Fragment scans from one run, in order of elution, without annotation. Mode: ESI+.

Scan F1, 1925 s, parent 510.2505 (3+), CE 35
# Ion m/z  I(rel)
165.953  3
269.304  4
380.260  14
449.055  4
483.268  6
485.353  34
485.964  7
498.505  28
534.145  6
542.334  23
622.306  6
632.962  7
664.686  4
673.589  100
682.553  70
752.482  3

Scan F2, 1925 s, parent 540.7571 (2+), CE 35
# Ion m/z  I(rel)
378.694  9
384.792  14
417.917  79
432.827  100
433.527  18
441.827  9
450.640  8
459.884  9
504.946  4
513.968  12
522.349  14
523.008  77
528.067  7
531.878  79
663.233  4
664.062  6
675.732  4
756.616  5

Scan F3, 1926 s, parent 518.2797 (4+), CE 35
# Ion m/z  I(rel)
475.783  4
480.946  3
508.942  9
509.683  4
579.499  14
585.420  16
586.033  3
603.242  8
609.095  9
629.135  6
634.560  5
635.364  4
640.871  46
646.911  100
868.666  5
877.530  9
1923.192  10
1985.268  7

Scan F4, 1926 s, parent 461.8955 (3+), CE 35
# Ion m/z  I(rel)
297.240  10
327.210  8
397.033  12
402.972  19
406.217  18
406.888  8
412.452  11
446.361  8
483.460  21
501.032  27
535.557  57
544.564  45
603.861  13
604.508  8
609.154  100
617.862  97
618.502  71
731.335  11

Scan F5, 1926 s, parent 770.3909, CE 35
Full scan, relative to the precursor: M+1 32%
# Ion m/z  I(rel)
245.169  8
342.261  100
429.339  26
455.166  3
508.340  9
526.348  12
540.274  4
558.227  4
698.934  4
726.731  6
737.415  7
746.953  4
749.575  11
752.328  41
756.503  16
757.199  9
761.128  3

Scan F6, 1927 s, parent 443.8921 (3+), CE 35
# Ion m/z  I(rel)
150.070  4
286.319  4
297.124  5
300.216  5
379.079  8
385.126  4
388.275  7
394.606  4
473.892  18
474.534  5
483.571  14
508.544  25
517.607  33
577.083  11
582.215  67
591.134  100
592.008  6
599.652  4

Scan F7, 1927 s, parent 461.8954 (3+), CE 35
# Ion m/z  I(rel)
297.101  5
327.207  5
363.470  5
397.120  8
403.121  8
406.370  10
412.521  6
419.394  7
444.591  4
452.402  5
483.504  9
500.858  10
501.480  5
535.570  30
544.553  25
604.172  11
609.101  64
618.145  100

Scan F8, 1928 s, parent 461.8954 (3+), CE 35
# Ion m/z  I(rel)
297.206  5
327.357  6
397.173  9
402.960  11
406.530  11
412.556  8
419.204  7
444.501  7
483.528  12
500.991  16
535.620  29
544.394  18
545.132  11
604.133  9
609.154  48
610.112  4
618.116  100
618.996  11

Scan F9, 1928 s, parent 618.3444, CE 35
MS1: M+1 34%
# Ion m/z  I(rel)
311.126  9
329.251  13
382.257  5
400.270  15
406.305  8
414.366  7
424.230  46
442.197  48
485.277  12
495.237  71
496.314  14
513.266  75
581.801  6
582.655  9
590.855  8
600.254  100
601.345  7
608.953  8

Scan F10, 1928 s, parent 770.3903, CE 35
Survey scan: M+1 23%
# Ion m/z  I(rel)
245.104  8
342.187  100
429.299  30
508.276  9
526.378  7
558.244  6
641.473  5
662.510  3
723.275  5
728.519  5
740.469  4
745.288  5
747.393  4
749.399  4
752.353  26
757.102  19
758.105  5
758.935  4

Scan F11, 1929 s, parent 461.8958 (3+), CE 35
# Ion m/z  I(rel)
297.196  6
313.328  5
327.309  9
397.150  8
403.194  7
406.413  9
412.508  7
444.405  7
446.165  6
452.438  4
483.559  12
501.074  19
535.577  31
544.563  30
604.271  7
609.089  51
618.161  100
731.359  5

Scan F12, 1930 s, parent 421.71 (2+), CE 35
# Ion m/z  I(rel)
379.744  10
394.822  6
403.737  22
412.830  100
608.421  3

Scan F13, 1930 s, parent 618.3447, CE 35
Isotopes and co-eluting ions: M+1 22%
# Ion m/z  I(rel)
311.175  10
329.287  15
396.271  5
400.261  20
406.304  5
414.361  10
424.268  52
442.156  62
485.424  10
495.210  83
496.322  16
513.348  95
556.362  7
582.387  8
600.343  100
601.402  7
606.461  12
608.969  6

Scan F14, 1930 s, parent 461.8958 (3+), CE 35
# Ion m/z  I(rel)
297.237  7
327.259  7
397.213  11
403.171  12
406.292  17
412.477  8
419.272  11
444.499  12
452.275  7
483.462  19
501.072  28
535.621  42
544.522  47
603.875  7
609.106  89
609.972  14
617.894  100
618.638  79

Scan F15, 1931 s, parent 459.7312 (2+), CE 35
# Ion m/z  I(rel)
378.898  4
417.804  28
432.868  40
441.881  34
450.861  100

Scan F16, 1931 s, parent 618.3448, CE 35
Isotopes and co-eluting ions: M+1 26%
# Ion m/z  I(rel)
311.194  9
329.239  16
396.236  6
400.115  18
406.195  9
414.331  8
424.266  44
442.143  64
485.228  12
495.258  70
496.233  13
513.258  93
582.375  11
599.172  6
600.341  100
601.425  9
606.640  7
608.833  11

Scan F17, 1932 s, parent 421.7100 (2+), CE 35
# Ion m/z  I(rel)
379.879  8
394.802  6
403.838  25
412.875  100
608.388  3

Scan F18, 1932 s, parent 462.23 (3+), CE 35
# Ion m/z  I(rel)
297.218  7
397.135  9
403.328  6
406.441  16
412.309  9
419.310  8
444.570  5
483.514  10
501.029  16
535.614  24
536.289  5
544.592  25
603.869  8
604.692  5
609.115  50
610.059  7
618.170  100
619.014  8

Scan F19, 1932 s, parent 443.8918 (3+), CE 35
# Ion m/z  I(rel)
297.141  5
300.356  7
365.239  6
378.967  8
385.130  8
388.333  9
394.372  4
417.383  6
428.270  4
474.033  14
483.544  12
508.616  33
517.468  32
577.310  7
581.953  47
582.637  24
591.121  100
600.261  4

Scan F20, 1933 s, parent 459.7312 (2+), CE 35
# Ion m/z  I(rel)
378.800  6
417.864  32
432.935  53
441.855  45
450.811  100
451.446  19

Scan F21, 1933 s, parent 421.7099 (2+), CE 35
# Ion m/z  I(rel)
368.196  4
377.272  3
379.745  10
380.430  3
394.771  5
403.727  27
404.465  3
412.846  100
608.328  5

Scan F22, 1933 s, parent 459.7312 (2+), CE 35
# Ion m/z  I(rel)
378.982  4
417.955  23
433.019  42
441.973  30
450.972  100

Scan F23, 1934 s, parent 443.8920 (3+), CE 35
# Ion m/z  I(rel)
297.124  4
300.214  4
379.180  6
385.087  6
388.424  9
394.535  7
417.418  6
425.289  4
428.079  5
431.142  4
435.042  5
474.052  11
483.491  8
508.627  27
517.445  19
577.070  7
582.124  56
591.123  100

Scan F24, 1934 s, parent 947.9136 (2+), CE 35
# Ion m/z  I(rel)
577.542  15
731.508  100
839.508  32
863.608  46
868.481  26
898.991  31
901.549  32
908.524  64
911.217  22
914.554  27
917.388  17
920.544  25
929.411  88
932.587  40
933.789  45
1122.029  33
1184.274  16
1880.227  34

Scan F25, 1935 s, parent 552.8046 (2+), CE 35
# Ion m/z  I(rel)
244.203  40
440.300  6
444.840  4
462.974  23
471.810  18
479.891  4
525.825  5
535.047  5
540.727  4
543.586  5
645.495  5
654.706  3
665.503  7
681.516  5
699.407  9
825.313  4
843.440  24
861.464  100

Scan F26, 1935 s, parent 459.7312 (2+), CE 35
# Ion m/z  I(rel)
379.016  3
417.995  26
433.039  35
441.950  33
450.962  100

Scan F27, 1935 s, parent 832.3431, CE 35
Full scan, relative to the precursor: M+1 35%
# Ion m/z  I(rel)
475.368  10
508.334  5
578.313  3
586.456  21
616.265  100
634.329  4
652.444  7
740.355  3
741.782  4
764.893  6
783.139  3
791.097  5
792.629  5
793.942  4
796.331  50
809.173  4
813.771  20
814.457  100

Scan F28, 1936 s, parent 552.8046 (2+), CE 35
# Ion m/z  I(rel)
244.166  45
245.186  3
440.394  7
444.918  5
462.994  23
471.985  30
525.867  4
535.003  4
543.868  11
665.380  9
681.295  4
699.491  12
700.479  4
843.522  18
844.507  8
861.510  100
862.558  31

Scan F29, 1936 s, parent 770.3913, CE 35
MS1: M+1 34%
# Ion m/z  I(rel)
245.239  8
342.246  100
429.326  27
508.232  5
526.386  10
725.307  5
730.319  6
737.013  7
743.510  5
746.654  5
748.608  7
749.514  25
751.769  4
752.401  12
753.131  5
757.021  39
758.196  6
760.180  4

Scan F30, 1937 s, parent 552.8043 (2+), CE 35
# Ion m/z  I(rel)
244.114  40
440.181  5
444.873  3
462.803  18
471.890  20
534.804  7
645.523  4
665.446  6
681.560  6
699.424  14
843.446  27
861.490  100
862.392  4

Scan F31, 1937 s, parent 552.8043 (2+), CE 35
# Ion m/z  I(rel)
244.153  44
429.988  4
440.212  8
463.085  25
471.946  35
535.240  10
543.953  12
544.722  4
647.369  4
665.448  7
681.500  4
699.498  8
700.291  4
825.504  4
843.439  29
844.585  11
861.485  100
862.548  43

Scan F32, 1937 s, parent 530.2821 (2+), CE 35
# Ion m/z  I(rel)
244.143  35
448.404  12
457.456  12
469.907  6
502.426  8
521.629  18
616.414  9
662.731  5
671.469  5
695.317  11
703.761  7
712.997  9
719.070  7
728.340  15
798.488  8
799.509  11
816.482  100
817.481  41

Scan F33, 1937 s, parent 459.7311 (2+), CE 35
# Ion m/z  I(rel)
378.956  5
417.986  26
433.021  38
441.952  30
450.968  100
451.931  4

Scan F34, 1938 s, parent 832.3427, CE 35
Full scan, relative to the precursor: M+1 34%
# Ion m/z  I(rel)
475.337  5
508.346  4
586.445  14
616.348  100
652.271  3
777.806  4
796.229  39
813.677  3
814.422  66

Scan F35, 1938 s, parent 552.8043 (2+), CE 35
# Ion m/z  I(rel)
244.112  35
440.317  7
444.722  4
462.852  16
471.861  16
479.849  3
534.838  6
543.731  4
645.596  4
665.453  7
681.464  6
699.529  14
843.413  27
861.511  100

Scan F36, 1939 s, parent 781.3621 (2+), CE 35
# Ion m/z  I(rel)
700.361  25
741.458  28
752.382  100
754.626  21
757.138  13
763.105  17
772.400  13
831.730  70
892.599  71
905.799  21
911.028  56
957.808  60
1037.240  21
1101.902  13
1108.476  55
1197.444  18
1270.581  45
1538.037  17

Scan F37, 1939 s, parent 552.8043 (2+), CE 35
# Ion m/z  I(rel)
244.095  43
430.101  3
440.312  7
444.913  5
462.966  23
471.969  26
534.857  5
543.841  11
665.442  8
681.648  3
699.422  10
843.487  26
844.542  11
861.466  100
862.546  31

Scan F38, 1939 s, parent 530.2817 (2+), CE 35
# Ion m/z  I(rel)
244.181  37
448.451  5
457.252  3
475.966  4
502.309  8
517.987  4
521.609  10
616.504  3
695.507  5
703.855  6
713.735  5
719.082  4
728.262  7
798.570  8
799.586  7
800.508  4
816.466  100
817.526  35

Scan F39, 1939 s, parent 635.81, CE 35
# Ion m/z  I(rel)
521.633  11
527.837  10
546.042  10
554.730  100
555.758  13
563.906  13
575.176  27
576.997  28
586.604  19
606.020  16
609.141  22
615.532  9
617.552  28
618.441  12
622.977  25
624.445  22
626.396  16
627.628  7

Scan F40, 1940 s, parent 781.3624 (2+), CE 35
# Ion m/z  I(rel)
731.299  33
732.372  32
733.553  52
737.005  64
762.895  100
763.639  55
765.605  32
766.623  81
767.586  62
769.284  46
884.227  33
905.368  57
914.642  32
925.903  36
926.841  52
936.148  36
1108.540  82
1270.390  72

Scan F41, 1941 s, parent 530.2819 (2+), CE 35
# Ion m/z  I(rel)
244.119  35
365.215  3
443.226  4
448.326  10
457.437  7
502.380  6
520.614  3
521.607  18
616.419  5
695.310  6
703.644  5
719.322  6
728.200  4
798.514  7
799.600  7
816.531  100
817.518  39

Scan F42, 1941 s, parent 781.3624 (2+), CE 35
# Ion m/z  I(rel)
291.994  13
554.717  20
635.701  17
657.283  9
700.239  17
722.899  15
727.191  8
729.295  9
731.667  11
732.771  11
751.924  8
759.859  7
763.819  16
767.455  8
770.574  7
905.502  50
1108.379  100
1270.394  66

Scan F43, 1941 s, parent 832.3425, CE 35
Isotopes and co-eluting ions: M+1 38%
# Ion m/z  I(rel)
475.168  6
586.311  23
616.345  100
634.420  4
778.108  5
786.204  4
793.220  9
796.243  45
814.401  65
818.597  4

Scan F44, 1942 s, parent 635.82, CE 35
# Ion m/z  I(rel)
204.005  18
366.246  9
531.023  14
553.726  9
554.741  100
555.476  12
563.272  11
564.111  9
575.176  26
577.161  25
580.823  15
594.980  12
598.562  11
599.565  24
607.754  16
617.293  25
618.217  37
623.445  24

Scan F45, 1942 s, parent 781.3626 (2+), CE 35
# Ion m/z  I(rel)
658.393  53
704.364  52
709.432  56
722.903  40
731.825  40
744.627  48
745.427  49
746.324  57
762.772  49
767.635  84
866.263  48
876.056  43
905.576  65
946.275  40
952.041  40
973.338  43
1108.209  81
1270.288  100

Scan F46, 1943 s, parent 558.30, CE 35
# Ion m/z  I(rel)
453.950  3
470.547  7
476.497  13
480.339  8
486.464  25
492.542  21
498.462  40
500.700  3
504.413  19
524.912  73
527.651  4
534.325  7
540.485  25
545.175  6
545.960  9
546.643  100
547.975  7
549.137  6

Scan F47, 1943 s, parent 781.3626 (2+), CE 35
# Ion m/z  I(rel)
292.148  12
555.001  10
635.778  33
722.900  15
731.443  10
732.564  15
733.861  10
739.155  15
741.448  13
758.706  11
761.296  15
763.489  18
768.070  10
831.836  15
864.819  12
905.457  78
1108.341  100
1270.423  74

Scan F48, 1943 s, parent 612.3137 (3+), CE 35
# Ion m/z  I(rel)
530.578  16
534.336  11
540.407  26
546.561  31
552.429  28
583.380  37
593.634  49
594.390  26
599.820  24
600.508  100
602.343  21
603.039  12
779.072  13
809.968  17
819.169  22
828.107  27
837.192  43
1833.294  10

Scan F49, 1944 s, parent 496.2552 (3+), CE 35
# Ion m/z  I(rel)
414.305  8
424.392  4
430.381  8
436.414  43
442.275  34
468.373  6
472.395  6
478.447  19
484.411  96
587.824  6
620.905  24
621.506  4
636.020  25
644.957  11
653.938  60
654.606  8
662.973  100
663.600  12

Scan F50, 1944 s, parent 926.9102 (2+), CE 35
# Ion m/z  I(rel)
577.253  34
781.185  62
826.219  63
854.941  35
876.531  43
880.142  48
892.655  39
905.354  33
906.776  68
912.921  42
919.176  41
1029.084  50
1058.499  52
1089.478  51
1108.556  54
1150.616  37
1399.334  54
1828.357  100

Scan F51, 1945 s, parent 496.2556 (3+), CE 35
# Ion m/z  I(rel)
414.504  8
424.503  7
436.390  48
442.290  26
472.518  5
478.239  18
484.510  65
579.409  3
621.055  22
636.018  15
644.934  11
645.733  3
653.894  63
654.497  11
663.092  100
669.717  4
685.827  3

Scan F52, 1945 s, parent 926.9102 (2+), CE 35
# Ion m/z  I(rel)
274.244  9
292.162  17
554.763  8
635.722  11
700.143  13
722.719  16
781.159  41
868.334  15
905.395  39
909.063  10
913.304  15
915.302  8
1004.670  9
1108.435  64
1270.381  29
1398.955  13
1399.607  100
1561.544  24

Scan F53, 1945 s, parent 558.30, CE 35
# Ion m/z  I(rel)
470.431  5
476.423  7
486.489  24
492.430  15
498.374  36
504.425  25
508.764  7
516.920  5
518.971  4
524.937  72
525.863  4
528.346  4
534.462  5
540.392  21
541.124  5
546.453  100
547.442  4
548.621  7

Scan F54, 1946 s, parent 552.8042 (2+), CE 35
# Ion m/z  I(rel)
244.191  52
245.157  8
440.245  7
444.985  8
462.789  12
463.508  19
472.113  39
544.036  37
656.856  5
665.363  11
681.477  4
699.468  9
700.537  5
843.509  18
844.588  16
861.510  100
862.557  65
863.491  14

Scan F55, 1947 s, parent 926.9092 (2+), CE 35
# Ion m/z  I(rel)
722.724  84
781.421  98
846.054  52
860.919  58
868.279  61
879.202  57
896.625  56
898.180  56
901.146  100
903.861  61
908.216  94
1007.894  84
1018.070  55
1087.459  54
1108.493  69
1110.621  55
1399.510  50
1697.000  58

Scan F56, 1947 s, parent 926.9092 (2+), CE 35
# Ion m/z  I(rel)
274.113  15
292.010  24
554.756  13
635.770  44
700.263  39
713.860  9
722.726  35
781.249  74
788.345  10
868.377  9
905.434  66
908.572  10
948.413  9
1108.418  84
1270.538  39
1399.031  18
1399.636  100
1561.600  34

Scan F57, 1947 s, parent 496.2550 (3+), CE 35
# Ion m/z  I(rel)
392.351  8
424.401  4
436.497  42
442.495  40
446.268  4
447.118  4
468.455  4
478.368  14
484.312  54
487.335  4
620.909  11
621.544  5
635.971  8
636.688  4
645.052  12
654.088  71
663.144  100
669.454  5

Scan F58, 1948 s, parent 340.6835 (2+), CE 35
# Ion m/z  I(rel)
120.000  13
207.108  21
235.014  50
282.190  32
296.281  9
317.904  11
323.169  8
331.652  74
332.331  18
446.362  100
447.437  11
478.292  19
533.339  80
534.425  11
543.359  7
573.446  7
591.370  57
592.443  14

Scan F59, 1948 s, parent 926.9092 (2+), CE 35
# Ion m/z  I(rel)
274.096  18
292.128  15
635.789  25
700.671  34
723.055  18
772.736  15
781.606  94
868.391  14
869.257  15
905.330  38
906.424  29
1108.397  25
1109.485  55
1271.499  18
1399.491  55
1400.527  100
1561.939  18
1562.665  25

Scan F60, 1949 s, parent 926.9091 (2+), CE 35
# Ion m/z  I(rel)
722.802  55
786.137  52
859.669  50
863.553  100
865.680  72
877.104  68
878.229  62
908.041  38
913.968  70
1004.854  40
1078.405  59
1086.223  66
1108.412  83
1232.792  52
1240.016  51
1270.385  75
1399.548  83
1671.039  36

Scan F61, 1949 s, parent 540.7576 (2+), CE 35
# Ion m/z  I(rel)
378.883  17
417.924  71
432.922  100
441.946  7
450.761  8
459.991  8
513.841  4
522.962  62
531.773  52
532.415  4
756.432  4

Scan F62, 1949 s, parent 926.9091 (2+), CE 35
# Ion m/z  I(rel)
274.131  13
292.132  13
495.354  13
626.713  14
635.414  15
641.641  15
700.355  17
722.828  25
781.263  64
877.054  14
896.176  23
905.320  70
910.745  11
1108.392  100
1146.394  14
1270.578  22
1399.517  97
1561.524  52

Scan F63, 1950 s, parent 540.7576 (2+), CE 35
# Ion m/z  I(rel)
378.990  17
418.009  69
432.970  100
433.915  3
441.992  8
450.946  6
459.951  10
522.955  65
531.900  86

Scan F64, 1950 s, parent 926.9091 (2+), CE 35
# Ion m/z  I(rel)
274.102  18
292.076  15
635.745  36
636.387  15
700.503  60
781.562  100
864.411  15
868.876  28
891.392  17
905.588  82
906.464  42
1108.356  52
1109.531  79
1270.514  41
1271.539  41
1399.446  57
1400.594  98
1562.520  37

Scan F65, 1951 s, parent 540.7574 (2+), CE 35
# Ion m/z  I(rel)
379.000  15
418.008  66
433.013  100
433.846  3
441.887  7
450.924  4
460.040  8
514.054  3
522.976  60
531.938  75

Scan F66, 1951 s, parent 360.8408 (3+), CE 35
# Ion m/z  I(rel)
450.880  9
459.810  100
460.552  5

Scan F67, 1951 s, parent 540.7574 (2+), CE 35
# Ion m/z  I(rel)
378.981  16
418.043  58
418.975  5
432.860  60
433.520  37
442.026  7
451.054  6
459.947  6
514.064  5
522.757  36
523.358  23
523.961  6
531.932  100
532.930  4

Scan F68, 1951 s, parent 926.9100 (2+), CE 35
# Ion m/z  I(rel)
273.995  12
577.701  22
636.144  31
700.559  62
723.378  14
781.619  100
868.531  44
905.409  24
906.449  29
909.636  13
991.082  13
1108.455  42
1109.542  60
1270.342  12
1271.550  23
1399.449  25
1400.411  81
1562.605  49

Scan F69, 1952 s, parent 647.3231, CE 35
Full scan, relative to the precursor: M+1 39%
# Ion m/z  I(rel)
387.391  6
459.372  100
464.359  18
482.291  82
500.329  60
523.910  4
539.001  7
611.284  4
620.782  3
629.297  51
638.101  4

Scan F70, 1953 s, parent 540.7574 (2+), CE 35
# Ion m/z  I(rel)
378.895  15
417.984  63
433.021  100
441.998  8
451.047  4
459.897  8
514.230  4
522.989  57
531.926  77

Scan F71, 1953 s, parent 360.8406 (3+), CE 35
# Ion m/z  I(rel)
282.285  4
342.135  5
349.047  4
435.392  4
450.922  15
459.994  100
563.371  12

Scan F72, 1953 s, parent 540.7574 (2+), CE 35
# Ion m/z  I(rel)
378.974  12
418.074  64
418.910  6
433.054  96
433.881  9
442.041  6
450.879  4
459.809  4
522.991  54
523.864  9
531.994  100
532.849  7

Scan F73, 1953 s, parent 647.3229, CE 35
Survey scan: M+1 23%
# Ion m/z  I(rel)
459.299  100
464.277  15
482.216  75
500.320  61
538.984  4
611.219  5
629.433  51

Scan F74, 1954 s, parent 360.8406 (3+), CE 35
# Ion m/z  I(rel)
450.847  13
459.887  100

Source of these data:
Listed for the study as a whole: food metagenome, blank sample
MS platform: LTQ-FT (Thermo Fisher Scientific)
Sample: organism: food metagenome; food: Lactic acid bacteria beverages
Project: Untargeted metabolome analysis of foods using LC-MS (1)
